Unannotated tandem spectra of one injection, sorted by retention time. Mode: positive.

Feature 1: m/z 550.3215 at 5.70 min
342.1792:6 245.1132:12 230.1556:14 229.1539:100 226.1172:6 217.1324:7 209.0910:9 183.1481:16 181.0969:10 144.1022:6

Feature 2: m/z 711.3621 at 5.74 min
698.3854:18 673.3367:20 599.3177:12 429.2147:22 428.2127:100 331.1593:24 323.1707:20 229.1542:20 226.1172:9 212.1382:10

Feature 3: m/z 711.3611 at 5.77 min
698.3873:20 673.3365:23 599.3184:15 429.2158:24 428.2133:100 331.1598:24 323.1701:19 229.1544:18 226.1176:11 212.1390:9

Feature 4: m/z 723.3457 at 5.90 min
534.2186:22 440.2931:16 440.2494:43 439.2912:46 379.1968:15 360.1390:17 289.1022:19 280.2007:15 229.1537:100 212.1027:24

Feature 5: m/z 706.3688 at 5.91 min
609.3378:17 594.3230:20 574.2855:13 411.2222:42 383.2273:27 365.2166:27 337.2227:21 312.1541:11 231.1155:11 230.1125:100

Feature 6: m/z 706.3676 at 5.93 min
609.3396:14 594.3242:20 574.2875:10 411.2221:39 383.2279:24 365.2161:26 337.2225:19 312.1541:11 231.1150:10 230.1127:100

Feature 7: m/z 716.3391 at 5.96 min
481.2629:21 440.2487:25 439.2891:19 346.1230:15 275.0854:20 245.1162:18 230.1137:23 229.1534:100 217.1184:37 212.1028:17

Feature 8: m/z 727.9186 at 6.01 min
550.2869:11 440.2473:10 437.2016:22 409.2068:12 338.1336:9 245.1281:11 244.1282:100 230.1119:12 229.1533:25 169.1314:12

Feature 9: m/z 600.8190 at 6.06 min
411.2225:28 384.2304:22 383.2271:100 275.1124:30 247.1176:40 245.1276:23 229.1539:78 217.1320:24 211.1434:27 183.1475:24

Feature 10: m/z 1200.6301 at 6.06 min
791.4157:8 790.4127:15 628.3524:27 627.3491:74 574.2864:20 411.2222:16 399.2020:8 384.2303:23 383.2274:100 229.1540:10

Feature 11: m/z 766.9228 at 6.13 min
607.3447:43 584.3259:26 583.3228:68 509.2780:28 508.2760:100 480.2814:24 409.2067:74 381.2111:26 344.1806:95 227.1014:25

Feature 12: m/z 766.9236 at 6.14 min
607.3439:46 584.3273:26 583.3234:72 509.2784:29 508.2751:100 480.2809:22 409.2075:83 381.2119:33 344.1801:97 227.1017:30

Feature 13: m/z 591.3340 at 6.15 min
537.3017:9 409.2434:9 391.2334:9 330.1805:16 308.1965:12 302.1849:19 230.1130:7 216.1422:15 215.1382:100 133.0857:12

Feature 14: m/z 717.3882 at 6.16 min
607.3461:16 584.3276:16 583.3234:43 509.2778:13 508.2755:46 455.2628:12 409.2076:46 381.2114:18 246.1154:13 245.1124:100

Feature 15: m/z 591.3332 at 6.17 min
537.3054:10 409.2425:11 391.2332:8 330.1807:15 308.1956:14 302.1844:26 229.1545:9 216.1429:11 215.1386:100 177.1118:9

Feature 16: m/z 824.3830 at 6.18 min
647.3026:21 562.2137:38 534.2175:32 492.1796:18 491.1770:57 473.1657:22 441.2510:15 440.2494:65 229.1536:100 212.1026:21

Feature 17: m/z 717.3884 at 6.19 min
607.3419:15 584.3260:17 583.3229:45 509.2779:13 508.2753:48 480.2813:13 455.2652:12 409.2071:47 381.2118:20 245.1124:100

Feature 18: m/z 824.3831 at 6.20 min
647.3046:18 562.2136:45 534.2191:27 492.1789:17 491.1763:71 473.1667:20 440.2495:59 376.1474:14 229.1539:100 212.1026:21

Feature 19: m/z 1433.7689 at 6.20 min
926.4955:8 829.4360:11 828.4343:44 827.4295:100 607.3444:11 584.3257:19 583.3237:53 508.2773:6 455.2639:15 440.2484:6

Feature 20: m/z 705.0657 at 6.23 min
583.3211:25 534.2195:15 440.2487:27 375.1348:16 246.1148:15 245.1127:98 244.1307:20 229.1541:100 226.1538:21 212.1015:17

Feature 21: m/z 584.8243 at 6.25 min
399.2000:13 361.1949:22 360.1903:99 337.2229:13 331.2003:37 303.2062:28 263.1374:36 231.1172:19 230.1127:100 183.1502:16

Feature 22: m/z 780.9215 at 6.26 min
583.3200:53 536.2706:81 452.1812:33 437.2022:69 344.1811:100 245.1104:38 244.1300:41 230.1132:37 229.1544:54 166.0855:46

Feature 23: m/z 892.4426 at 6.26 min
643.3297:100 496.2805:40 397.2078:64 344.1807:46 284.1230:42 250.1175:58 244.1279:41 229.1556:63 222.1235:92 215.1387:44

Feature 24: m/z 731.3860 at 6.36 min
583.3249:34 536.2684:33 440.2492:17 437.2018:27 344.1815:13 245.1128:100 229.1538:42 212.1032:17 169.1333:12 133.0849:12

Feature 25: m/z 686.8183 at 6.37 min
534.2189:14 453.1596:14 440.2484:30 384.1376:10 245.1127:27 230.1558:12 229.1540:100 215.1384:11 212.1019:21 133.0858:11

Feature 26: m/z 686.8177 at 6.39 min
534.2181:16 453.1596:13 440.2489:31 384.1387:10 353.2278:21 245.1122:31 230.1580:16 229.1534:100 212.1023:19 167.0803:13

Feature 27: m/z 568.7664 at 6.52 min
496.2757:18 397.2074:40 369.2124:21 312.1543:30 284.1230:64 214.1182:24 201.1229:39 186.1233:100 169.0961:19 155.0809:14

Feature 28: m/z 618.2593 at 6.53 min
540.0071:84 477.9848:39 375.1372:35 341.1819:93 326.2058:37 284.1235:34 244.1286:100 232.0625:30 229.1540:36 186.1224:28

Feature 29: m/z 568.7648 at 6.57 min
496.2762:15 397.2066:41 369.2118:21 312.1543:28 284.1226:67 214.1174:22 201.1225:33 186.1227:100 169.0964:16 141.1016:15

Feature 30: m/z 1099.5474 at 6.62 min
595.3274:32 594.3240:100 506.2269:7 440.2503:8 366.2194:15 365.2168:69 359.1602:14 338.2251:8 337.2220:40 230.1129:21

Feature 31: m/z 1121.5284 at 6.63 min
1121.5284:100 926.4935:6 595.3265:18 594.3218:27 583.3195:9 365.2166:21 344.1799:7 337.2255:8 245.1114:6 230.1134:8

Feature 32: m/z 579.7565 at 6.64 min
397.2074:14 284.1226:18 229.1535:32 214.1176:15 201.1250:12 186.1227:100 177.1111:20 169.0972:18 141.1014:14 133.0853:26

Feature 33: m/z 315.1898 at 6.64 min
273.1327:28 213.0656:6 206.0553:15 201.1662:16 200.1639:100 185.0711:8 178.0600:12 156.1010:9 155.1622:7 154.1590:48

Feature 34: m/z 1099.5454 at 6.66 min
595.3279:30 594.3250:100 440.2452:13 366.2198:19 365.2172:73 359.1581:14 337.2218:38 245.1127:15 230.1130:22 229.1521:16

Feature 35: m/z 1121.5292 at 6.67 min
1121.5292:100 926.5128:56 781.4611:65 583.3190:100 440.2496:35 344.1836:70 245.1117:84 244.1309:50 236.1380:35 229.1514:37

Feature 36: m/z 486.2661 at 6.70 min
399.2010:22 345.1809:62 317.1834:39 245.1281:39 230.1588:23 229.1546:100 217.1339:24 183.1489:19 182.1176:39 154.1206:54

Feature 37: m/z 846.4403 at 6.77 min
588.3021:35 503.2648:21 356.1950:20 345.1837:19 344.1814:100 259.1431:87 245.1214:17 231.1470:33 227.1001:30 160.1133:16

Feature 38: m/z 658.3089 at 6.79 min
268.1348:5 267.1330:32 247.1175:3 246.1164:12 245.1127:100 244.1267:4 230.1122:3 229.1557:5 133.0847:4 120.0798:3

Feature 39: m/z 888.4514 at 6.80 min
506.2271:6 384.2305:20 383.2278:100 359.1594:25 344.1796:5 337.2237:5 286.1747:16 230.1565:6 229.1536:50 155.0813:6

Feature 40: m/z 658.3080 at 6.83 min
268.1349:4 267.1326:30 246.1159:12 245.1123:100 244.1299:2 229.1536:3 227.1048:3 177.1118:2 133.0862:4

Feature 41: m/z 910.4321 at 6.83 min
910.4321:100 798.3540:5 797.3520:9 649.3329:3 384.2344:4 383.2270:5 245.1139:3 244.1252:5 230.1138:3 229.1559:7

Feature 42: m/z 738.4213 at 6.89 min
447.2964:15 440.2470:26 412.2200:13 348.2272:22 251.1734:43 245.1268:20 244.1283:100 229.1538:37 223.1800:23 212.1013:11

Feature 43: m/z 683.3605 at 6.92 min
356.1873:2 355.1844:10 327.1902:4 244.1291:2 231.1156:10 230.1129:100 213.0869:9 133.0607:3

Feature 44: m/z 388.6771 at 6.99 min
355.2640:16 340.1496:11 294.1440:7 225.1219:20 203.1014:100 197.1282:75 188.0715:9 185.0908:11 159.0761:18 136.0753:52

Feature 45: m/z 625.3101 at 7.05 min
623.0328:34 622.0294:100 540.0055:7 360.1908:7 301.1283:8 273.1333:9 229.1516:8 228.1337:23 211.1433:11 183.1482:7

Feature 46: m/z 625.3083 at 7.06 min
623.0349:33 622.0291:100 540.0064:8 360.1917:10 312.1541:6 284.1233:6 229.1513:7 228.1338:19 211.1443:6 201.1225:5

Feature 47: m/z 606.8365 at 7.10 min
584.3250:21 583.3216:58 455.2647:53 345.1856:22 344.1806:100 342.1797:58 281.1854:21 280.1442:63 227.1017:71 199.1069:45

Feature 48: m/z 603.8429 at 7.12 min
583.3234:57 455.2630:41 345.1840:20 344.1805:100 342.1804:48 281.1853:25 230.1114:20 229.1168:18 227.1020:75 199.1068:32

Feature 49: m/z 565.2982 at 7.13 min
468.2458:22 446.2041:15 339.1999:14 231.1163:9 230.1130:100 226.1178:37 221.0914:35 213.0851:14 194.0987:9 193.0965:69

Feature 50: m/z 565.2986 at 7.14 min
559.2889:10 468.2433:24 446.2029:14 339.2033:14 231.1151:13 230.1121:100 226.1175:36 221.0914:43 213.0869:16 193.0966:80

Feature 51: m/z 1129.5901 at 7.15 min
901.4880:24 900.4871:51 802.4161:29 801.4151:72 689.3340:42 688.3314:100 559.2875:48 468.2429:21 446.2023:38 221.0923:25

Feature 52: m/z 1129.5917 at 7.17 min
900.4827:43 802.4172:33 801.4150:60 689.3345:41 688.3298:100 559.2878:45 468.2441:20 446.2017:38 230.1125:26 221.0914:25

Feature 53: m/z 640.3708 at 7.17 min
361.1954:14 360.1901:100 340.1880:9 281.1876:15 263.1384:74 253.1916:14 229.1536:35 213.1222:7 182.1168:29 154.1221:40

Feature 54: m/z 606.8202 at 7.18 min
365.2165:22 351.2036:38 337.2227:50 244.1300:24 230.1124:100 229.1543:56 215.1393:25 183.1493:28 136.0748:40 120.0808:27

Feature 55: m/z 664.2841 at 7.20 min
662.3442:5 261.1231:4 245.1145:4 244.1275:8 229.1534:11 215.1386:5 204.1046:9 203.1019:100 137.0770:7 136.0756:54

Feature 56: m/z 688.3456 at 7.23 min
364.1490:10 363.1439:43 336.1518:24 335.1494:100 326.2033:13 268.0680:12 229.1532:26 211.1429:36 183.1483:38 116.0708:11

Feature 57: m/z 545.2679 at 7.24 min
454.1940:100 343.1588:37 261.1231:21 245.1127:36 244.0925:44 233.1278:57 229.1559:31 211.1064:44 136.0763:42 116.0710:52

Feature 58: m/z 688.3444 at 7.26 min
460.1936:10 363.1444:38 336.1540:21 335.1501:100 326.2089:13 268.0675:13 229.1540:39 211.1431:49 183.1486:47 116.0714:13

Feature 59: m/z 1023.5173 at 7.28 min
1023.5199:100 910.4352:5 828.4365:5 827.4368:7 583.3240:5 384.2293:7 383.2291:11 245.1140:11 244.1251:6 229.1538:11

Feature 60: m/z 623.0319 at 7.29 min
623.0326:100 558.0166:31 541.0084:11 540.0067:94 477.9907:36 475.9917:18 455.9867:21 415.9737:15 413.9746:11 393.9709:21

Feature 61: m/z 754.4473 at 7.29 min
511.3279:12 440.2501:16 412.2587:17 316.2084:12 315.2055:57 287.2102:30 245.1298:12 244.1283:100 174.1278:13 169.1330:9

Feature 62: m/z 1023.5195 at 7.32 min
1023.5197:100 827.4299:12 583.3228:10 528.3015:10 440.2505:8 344.1766:9 245.1131:29 230.1140:11 229.1564:19 211.1438:9

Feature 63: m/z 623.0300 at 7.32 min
623.0327:100 621.4170:36 558.0149:26 541.0106:17 540.0057:90 477.9895:35 475.9929:24 455.9895:21 413.9748:15 393.9706:24

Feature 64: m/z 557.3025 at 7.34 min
455.2608:25 427.2673:10 360.1910:10 343.1816:12 342.1814:28 287.1776:9 259.1806:15 246.1145:15 245.1131:100 120.0794:10

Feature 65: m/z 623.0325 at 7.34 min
623.0317:99 621.4155:58 558.0140:35 540.0060:100 477.9895:37 475.9914:21 455.9875:20 415.9721:18 413.9758:13 393.9697:20

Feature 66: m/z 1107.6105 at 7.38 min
1107.6069:22 864.5043:18 863.5055:31 828.4355:45 827.4289:78 584.3262:32 583.3228:100 455.2623:29 342.1803:17 154.1220:18

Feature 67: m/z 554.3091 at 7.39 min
455.2632:24 427.2705:11 360.1893:12 342.1801:33 281.1855:12 246.1175:12 245.1129:100 182.1166:11 154.1232:15 120.0803:11

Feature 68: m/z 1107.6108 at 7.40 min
1107.6068:16 864.5043:21 863.5051:31 828.4326:39 827.4315:81 584.3237:29 583.3229:100 455.2623:28 342.1806:16 281.1844:21

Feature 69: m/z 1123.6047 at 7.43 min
780.4287:38 653.3711:39 652.3700:95 583.3243:62 540.2883:41 539.2859:100 472.2394:41 392.2169:61 344.1808:78 295.1645:51

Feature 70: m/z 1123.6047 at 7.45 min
780.4286:36 653.3734:38 652.3708:90 583.3239:52 540.2887:31 539.2857:100 472.2378:35 392.2170:45 344.1812:75 295.1643:50

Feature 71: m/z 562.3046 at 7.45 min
486.2693:57 455.2633:44 358.2106:52 344.1807:85 295.1648:100 245.1262:96 229.1527:55 227.1025:94 217.1335:53 199.1068:98

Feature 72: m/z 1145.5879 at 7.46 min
1145.5876:100 653.3738:2 652.3657:2 584.3246:2 583.3187:3 540.2972:2 539.2849:3 472.2412:2 344.1820:4 245.1105:4

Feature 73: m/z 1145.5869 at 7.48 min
1145.5868:100 653.3789:3 652.3731:3 583.3276:2 539.2873:4 511.2781:3 392.2154:2 344.1789:5 245.1111:7 230.1152:2

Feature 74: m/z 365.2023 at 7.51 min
365.2048:100 266.1366:64 252.1179:46 235.1104:18 188.1418:22 184.1335:25 179.1152:19 158.1008:26 120.0817:19 105.0709:18

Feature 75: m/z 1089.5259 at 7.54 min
715.3477:17 714.3465:36 602.2643:19 601.2620:59 583.3215:13 454.1908:50 377.1866:20 376.1855:100 261.1227:55 233.1285:14

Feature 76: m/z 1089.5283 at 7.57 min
715.3488:20 714.3466:38 602.2661:29 601.2614:68 455.1956:18 454.1928:60 377.1906:27 376.1852:100 261.1229:59 233.1272:23

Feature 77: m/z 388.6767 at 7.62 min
261.1162:10 225.1231:38 225.0678:10 204.1058:13 203.1034:100 198.1325:11 197.1282:86 170.0630:10 159.0786:11 136.0773:50

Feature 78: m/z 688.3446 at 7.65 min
364.1472:14 363.1442:68 336.1514:24 335.1486:100 326.2072:20 268.0708:41 229.1545:22 211.1430:63 183.1486:73 116.0701:10

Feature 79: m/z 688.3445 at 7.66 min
364.1474:14 363.1431:56 336.1525:23 335.1495:100 326.2065:24 268.0703:26 229.1538:17 212.1456:9 211.1440:60 183.1488:66

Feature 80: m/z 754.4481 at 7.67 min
511.3283:14 440.2489:15 412.2592:19 316.2070:12 315.2057:51 287.2110:30 245.1319:15 244.1280:100 188.1427:10 174.1266:10

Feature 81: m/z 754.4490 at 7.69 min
511.3266:13 440.2502:13 412.2591:21 316.2076:14 315.2052:63 287.2109:34 245.1312:12 244.1289:100 174.1272:11 169.1329:9

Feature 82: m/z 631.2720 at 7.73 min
276.1148:8 258.1083:22 244.1264:6 241.0795:9 230.0998:13 229.1553:10 229.0960:100 188.0698:7 184.0747:15 183.0934:9

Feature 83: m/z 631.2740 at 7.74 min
276.1189:6 259.1433:5 258.1066:16 241.0828:9 230.1017:13 229.1541:7 229.0970:100 184.0747:22 183.0915:8 147.0768:5

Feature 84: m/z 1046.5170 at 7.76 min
1046.5217:100 583.3213:4 530.2491:4 344.1812:7 326.2051:4 245.1091:9 244.1239:6 229.1532:9 211.1465:5 186.0729:4

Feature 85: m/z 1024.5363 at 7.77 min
652.3669:50 583.3234:51 540.2862:29 539.2863:100 511.2913:38 392.2158:78 373.1689:23 355.1614:23 295.1629:71 245.1118:52

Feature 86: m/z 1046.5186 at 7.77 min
1046.5194:100 584.3328:5 583.3182:6 344.1784:5 274.0930:6 245.1101:12 244.1270:7 229.1527:10 227.0992:4 213.1212:4

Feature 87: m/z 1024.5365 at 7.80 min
653.3734:26 652.3693:61 583.3240:53 540.2888:33 539.2862:100 511.2921:34 392.2164:88 355.1611:23 295.1636:69 245.1122:56

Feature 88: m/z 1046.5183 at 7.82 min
1046.5200:100 917.4738:2 583.3172:2 508.2405:1 455.2626:1 344.1827:5 245.1127:4 244.1269:4 229.1545:2 227.1000:2

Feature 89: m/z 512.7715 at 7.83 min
486.2737:13 455.2667:21 392.2169:14 358.2130:17 342.1837:13 295.1634:31 245.1139:100 233.1683:10 229.1529:9 217.1327:17

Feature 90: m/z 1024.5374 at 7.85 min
653.3726:23 652.3689:62 583.3218:53 540.2878:31 539.2854:100 511.2889:34 392.2158:75 373.1715:21 295.1646:78 245.1127:50

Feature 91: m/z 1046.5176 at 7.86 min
1046.5200:100 917.4869:1 652.3712:2 583.3265:1 540.2866:1 539.2886:1 455.2682:1 344.1811:2 245.1100:2 229.1502:1

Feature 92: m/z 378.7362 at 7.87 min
317.2202:18 289.2266:8 244.1286:24 234.1471:4 227.1022:9 188.1469:4 177.1470:12 176.1432:100 169.1345:7 147.0761:10

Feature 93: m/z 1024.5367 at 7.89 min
653.3727:25 652.3691:65 583.3232:50 540.2881:38 539.2859:100 511.2910:30 392.2166:77 373.1713:25 295.1643:76 245.1127:49

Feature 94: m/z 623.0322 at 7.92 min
623.0315:100 558.0153:31 541.0080:17 540.0038:92 477.9869:39 475.9941:20 455.9842:17 415.9703:14 413.9809:10 393.9692:19

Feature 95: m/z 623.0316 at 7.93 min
623.0314:100 558.0168:23 540.0059:91 477.9897:37 475.9915:23 455.9900:15 415.9713:12 413.9760:17 393.9680:20 331.9535:13

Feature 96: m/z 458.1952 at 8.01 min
265.1320:6 230.1562:9 229.1538:100 202.0528:10 197.1309:5 185.0735:6 183.1488:16 180.0792:6 170.0590:13 120.0807:6

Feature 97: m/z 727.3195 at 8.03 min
440.2467:18 402.1632:24 374.1591:30 326.2088:29 245.1219:18 230.1133:17 229.1541:100 212.1013:17 211.1431:36 183.1488:19

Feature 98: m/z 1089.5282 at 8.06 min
714.3406:41 602.2657:26 601.2613:81 489.2682:15 454.1936:73 377.1908:38 376.1866:100 262.1252:17 261.1219:66 233.1269:22

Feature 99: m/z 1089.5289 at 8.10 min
714.3448:33 602.2615:19 601.2614:63 455.1982:20 454.1928:67 377.1913:37 376.1852:100 261.1236:78 233.1232:22 229.1544:19

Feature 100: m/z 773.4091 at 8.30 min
527.2546:14 396.2117:20 370.1985:19 352.1871:15 326.2061:16 237.1201:14 230.1556:16 229.1543:100 211.1450:14 183.1491:18

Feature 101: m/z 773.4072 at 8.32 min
418.2055:18 396.2121:35 370.1932:27 360.1971:17 302.1733:23 267.1695:17 245.1114:27 230.1592:30 229.1531:100 211.1440:27

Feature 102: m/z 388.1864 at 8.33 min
230.0998:9 229.0960:33 211.0921:9 188.0672:9 185.1071:6 185.0790:15 184.0748:100 183.0894:21 146.0627:7 130.0660:19

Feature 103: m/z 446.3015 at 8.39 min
311.1157:10 310.1155:8 287.2096:13 275.1100:6 231.1108:7 190.1580:5 189.1462:6 188.1421:62 175.1314:9 174.1271:100

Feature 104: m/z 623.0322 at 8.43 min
623.0323:100 558.0153:30 540.0056:81 477.9904:32 475.9909:19 455.9880:15 415.9745:11 413.9712:9 393.9706:16 289.9442:11

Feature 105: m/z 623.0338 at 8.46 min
623.0295:94 558.0167:33 541.0062:18 540.0057:100 477.9903:40 475.9908:32 455.9888:23 415.9724:14 413.9754:16 393.9681:16

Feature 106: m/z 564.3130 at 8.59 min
455.2612:23 342.1800:45 310.3099:38 301.1907:16 299.3051:24 282.2771:47 246.1172:20 245.1160:100 229.1523:25 195.1132:16

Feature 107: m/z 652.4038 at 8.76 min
245.1290:23 244.1277:100 229.1556:23 213.1609:9 201.1250:9 197.1289:14 195.1186:9 169.1371:8 147.0756:11 115.0892:8

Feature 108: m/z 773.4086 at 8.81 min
527.2559:15 414.2254:17 396.2123:29 370.1956:24 360.1954:19 352.1835:44 267.1675:17 244.1292:21 241.1518:22 229.1540:100

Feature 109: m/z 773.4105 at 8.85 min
414.2270:13 396.2119:33 370.1949:26 360.1990:15 352.1902:30 267.1675:13 244.1214:13 230.1566:16 229.1528:100 183.1492:11

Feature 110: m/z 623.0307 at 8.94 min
623.0307:93 558.0177:28 540.0063:100 477.9902:36 475.9927:24 455.9877:19 415.9729:14 413.9744:16 393.9674:21 331.9533:11

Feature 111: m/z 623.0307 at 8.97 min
623.0344:83 558.0157:30 540.0064:100 477.9879:35 475.9942:18 455.9886:18 415.9715:12 413.9771:17 393.9674:25 331.9540:12

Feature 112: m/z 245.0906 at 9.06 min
245.0911:100 200.1004:7 199.0831:22 188.0899:7 187.0876:22 171.0946:9 144.0776:6 130.0628:9 124.0867:16 100.0406:6

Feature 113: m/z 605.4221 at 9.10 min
605.4231:100 531.2808:3 324.2974:4 287.0182:3 267.0940:3 266.1432:3 231.0973:4 207.1075:3 185.1131:3 184.0760:5

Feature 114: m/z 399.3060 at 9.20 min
399.3076:100 336.2419:11 336.2216:9 291.1697:12 240.0835:6 235.1141:4 181.0378:4 171.0249:5 130.0603:5 103.0534:4

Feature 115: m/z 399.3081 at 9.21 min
399.3063:100 397.2961:6 337.2296:9 336.2256:17 242.0805:7 239.0762:8 172.0050:8 123.0438:5 117.9627:6 103.0571:5

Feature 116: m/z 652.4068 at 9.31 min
310.2140:14 275.1377:11 245.1231:13 244.1286:100 229.1572:9 213.1594:13 211.0533:10 197.1279:17 169.1319:13 147.0793:11

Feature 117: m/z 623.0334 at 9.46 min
623.0317:100 558.0174:28 541.0090:13 540.0059:89 477.9884:34 475.9932:23 455.9852:21 415.9699:11 413.9761:19 393.9673:24

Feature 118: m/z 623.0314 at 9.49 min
623.0312:100 558.0156:37 541.0089:15 540.0048:96 477.9899:38 475.9929:21 455.9865:19 415.9732:17 413.9756:16 393.9714:25

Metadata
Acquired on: maXis
This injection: method: C18 reversed phase, ESI positive, maXis Q-TOF; run type: medium control; medium: BHI liquid medium
Dataset: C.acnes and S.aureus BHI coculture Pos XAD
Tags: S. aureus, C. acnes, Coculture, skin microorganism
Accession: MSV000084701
